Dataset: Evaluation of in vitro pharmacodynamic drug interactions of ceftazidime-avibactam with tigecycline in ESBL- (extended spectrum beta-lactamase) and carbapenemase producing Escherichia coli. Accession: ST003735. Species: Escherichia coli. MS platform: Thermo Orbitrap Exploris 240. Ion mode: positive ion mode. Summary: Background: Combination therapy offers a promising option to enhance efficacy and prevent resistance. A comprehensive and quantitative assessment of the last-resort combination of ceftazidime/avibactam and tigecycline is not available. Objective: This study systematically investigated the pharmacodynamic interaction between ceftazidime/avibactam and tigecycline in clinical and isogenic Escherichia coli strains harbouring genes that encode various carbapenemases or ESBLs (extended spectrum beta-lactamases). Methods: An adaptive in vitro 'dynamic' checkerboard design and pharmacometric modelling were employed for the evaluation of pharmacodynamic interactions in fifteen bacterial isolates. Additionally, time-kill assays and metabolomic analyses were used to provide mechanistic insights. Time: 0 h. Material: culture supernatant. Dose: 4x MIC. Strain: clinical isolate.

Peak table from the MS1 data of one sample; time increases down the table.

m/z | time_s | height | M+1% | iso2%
349.1504 | 556 | 1.4e6 | 24 | -
345.1878 | 556 | 1.0e6 | - | -
271.1512 | 556 | 7.5e5 | - | -
239.1025 | 556 | 2.6e6 | 15 | -
487.2507 | 556 | 1.0e6 | - | -
146.0810 | 557 | 1.2e6 | - | -
403.1755 | 558 | 2.6e6 | 18 | 5
455.2246 | 558 | 6.4e5 | - | -
386.1920 | 559 | 2.8e6 | 17 | 14
398.2396 | 559 | 9.6e5 | - | -
287.1170 | 559 | 7.5e5 | - | -
72.0806 | 561 | 4.9e6 | - | -
247.1287 | 562 | 6.6e6 | 13 | -
383.2035 | 562 | 8.8e5 | - | -
269.1104 | 562 | 7.5e5 | - | -
182.0923 | 563 | 5.1e6 | - | -
444.3177 | 563 | 1.6e6 | 24 | -
724.3727 | 563 | 9.2e5 | 35 | 14
581.2958 | 563 | 7.4e5 | 51 | -
388.1511 | 564 | 3.0e6 | 15 | 5
199.1076 | 564 | 1.8e6 | - | -
188.0351 | 564 | 7.7e5 | - | -
262.1477 | 564 | 6.7e5 | - | -
249.0981 | 565 | 1.6e6 | - | -
386.2032 | 565 | 1.6e6 | 15 | -
289.0905 | 565 | 1.1e6 | 11 | -
408.1852 | 565 | 7.7e5 | - | -
482.2352 | 565 | 7.6e5 | - | -
265.1293 | 566 | 2.0e6 | 18 | -
149.0265 | 566 | 1.1e6 | - | -
456.3177 | 566 | 8.9e5 | 24 | -
487.2030 | 567 | 1.4e6 | 23 | -
287.1479 | 567 | 1.1e6 | - | -
303.1449 | 567 | 9.4e5 | - | -
74.0235 | 567 | 8.2e5 | - | -
198.1236 | 567 | 7.5e5 | 19 | -
393.2494 | 568 | 3.4e6 | 19 | -
304.1501 | 568 | 1.4e6 | - | -
467.2609 | 568 | 1.3e6 | 23 | -
325.1504 | 568 | 9.1e5 | - | -
538.2140 | 568 | 8.1e5 | 29 | -
75.0262 | 568 | 7.4e5 | - | -
70.0650 | 569 | 7.6e6 | 6 | -
345.1767 | 570 | 2.1e6 | 16 | -
118.0861 | 570 | 6.9e6 | - | -
86.0963 | 570 | 6.9e6 | - | -
279.1449 | 570 | 4.5e6 | 16 | -
133.0316 | 570 | 1.1e6 | - | -
487.2396 | 570 | 8.1e5 | - | -
150.0582 | 571 | 5.1e6 | - | -
74.0599 | 571 | 4.0e6 | - | -
440.2248 | 572 | 1.8e6 | 24 | 24
431.2134 | 572 | 1.8e6 | - | -
368.1927 | 572 | 1.7e6 | 15 | -
183.1127 | 572 | 1.3e6 | - | -
222.0760 | 572 | 9.7e5 | - | -
412.1825 | 572 | 8.9e5 | - | -
269.1106 | 572 | 7.2e5 | - | -
375.1695 | 572 | 6.7e5 | - | -
261.0902 | 573 | 5.6e6 | 9 | 6
554.3026 | 573 | 1.2e6 | 41 | -
495.2557 | 573 | 9.7e5 | 19 | -
449.2141 | 574 | 3.2e6 | 21 | -
475.2395 | 574 | 2.1e6 | 23 | -
506.2968 | 574 | 1.3e6 | 25 | -
301.0826 | 574 | 1.2e6 | - | -
315.1773 | 574 | 7.8e5 | - | -
365.1052 | 574 | 6.4e5 | - | -
244.1291 | 575 | 4.5e6 | 10 | -
465.2010 | 575 | 3.8e6 | 20 | -
558.2876 | 575 | 2.6e6 | 28 | 6
189.1233 | 575 | 2.4e6 | - | -
373.2556 | 575 | 2.3e6 | 19 | -
302.1820 | 575 | 2.0e6 | 13 | -
459.2447 | 575 | 1.0e6 | 23 | -
487.2030 | 575 | 8.4e5 | - | -
642.3081 | 575 | 8.0e5 | 30 | -
180.0865 | 576 | 2.4e6 | - | -
362.1920 | 576 | 1.2e6 | - | -
652.2930 | 576 | 7.3e5 | - | -
276.1551 | 576 | 6.9e5 | - | -
736.3613 | 578 | 2.5e6 | 35 | 9
303.1296 | 578 | 6.3e5 | - | -
72.0806 | 579 | 6.0e6 | - | -
265.0851 | 579 | 1.3e6 | - | -
656.3238 | 579 | 8.1e5 | 31 | -
543.2768 | 579 | 7.9e5 | - | -
403.2186 | 579 | 6.4e5 | - | -
86.0963 | 580 | 7.2e6 | - | -
132.0654 | 580 | 2.1e6 | 9 | -
488.2344 | 581 | 9.7e5 | - | -
104.0527 | 581 | 6.2e5 | - | -
239.1025 | 582 | 2.4e6 | 14 | -
355.1974 | 582 | 2.4e6 | - | -
293.1130 | 582 | 6.4e5 | - | -
529.2498 | 582 | 6.3e5 | - | -
72.0806 | 582 | 6.5e6 | - | -
416.2137 | 582 | 9.9e5 | - | -
289.1503 | 582 | 8.2e5 | - | -
86.0963 | 583 | 6.0e6 | - | -
